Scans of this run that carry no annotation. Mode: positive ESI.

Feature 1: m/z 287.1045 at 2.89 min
strong: 270.168, 269.156, 255.143, 251.122, 227.070, 214.082, 199.192, 188.161, 182.080, 155.972, 150.997 | weak: 241.176, 204.988, 187.110

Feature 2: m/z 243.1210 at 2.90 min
strong: 243.123, 141.053, 110.034 | weak: 187.123, 161.065, 160.061, 151.886, 143.053, 139.037

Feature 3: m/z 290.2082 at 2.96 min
strong: 273.123, 272.141, 262.108, 258.162, 249.053, 248.307, 231.902, 218.244, 208.030, 207.084, 183.963, 182.128, 167.877, 116.058

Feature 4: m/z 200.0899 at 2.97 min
strong: 183.107, 182.105, 171.062, 165.196, 139.062, 138.097, 85.050 | weak: 168.110, 159.051, 158.184, 141.138

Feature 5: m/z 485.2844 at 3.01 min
strong: 477.035, 468.268, 467.124, 450.159, 449.290, 441.035, 427.056, 425.148, 400.963, 371.016, 349.158, 302.126, 254.180, 211.081

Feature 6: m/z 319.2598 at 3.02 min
strong: 301.161, 287.223, 273.176, 255.241, 243.116, 232.147, 225.029, 220.185, 217.115, 213.101 | weak: 302.138, 262.115, 249.094, 245.097

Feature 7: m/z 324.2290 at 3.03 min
strong: 307.169, 306.289, 256.186, 254.140, 212.144, 210.102 | weak: 280.303, 238.126, 186.156, 168.093, 142.129

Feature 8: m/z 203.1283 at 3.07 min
strong: 185.212, 171.089, 169.057, 144.985, 143.093, 125.139 | weak: 157.135, 155.179, 153.110, 142.174, 128.922, 101.020, 97.074, 69.099

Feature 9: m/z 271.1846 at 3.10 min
strong: 201.086, 200.028, 187.100 | weak: 254.199, 253.181, 211.154, 197.187, 189.068, 188.096, 88.019

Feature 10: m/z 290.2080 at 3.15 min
strong: 273.063, 272.105, 263.165, 262.314, 257.888, 254.310, 246.135, 245.104, 231.142, 227.124, 208.090, 185.070, 158.107, 150.047

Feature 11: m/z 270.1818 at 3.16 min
strong: 200.021, 188.039, 167.948 | weak: 252.027

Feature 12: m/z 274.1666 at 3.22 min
strong: 257.223, 256.250, 242.173, 239.223, 238.212, 229.120, 216.200, 215.067, 207.209, 189.178, 180.171, 172.105, 156.090, 107.110

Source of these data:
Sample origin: Homo sapiens
Instrument: LTQ Orbitrap Velos
Preparation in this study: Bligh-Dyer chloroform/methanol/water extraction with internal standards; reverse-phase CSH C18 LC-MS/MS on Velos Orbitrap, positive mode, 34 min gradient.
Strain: HEK293T-ACE2
Treatment: SARS-CoV-2 infection (USA-WA1/2020)
Material: cells
Data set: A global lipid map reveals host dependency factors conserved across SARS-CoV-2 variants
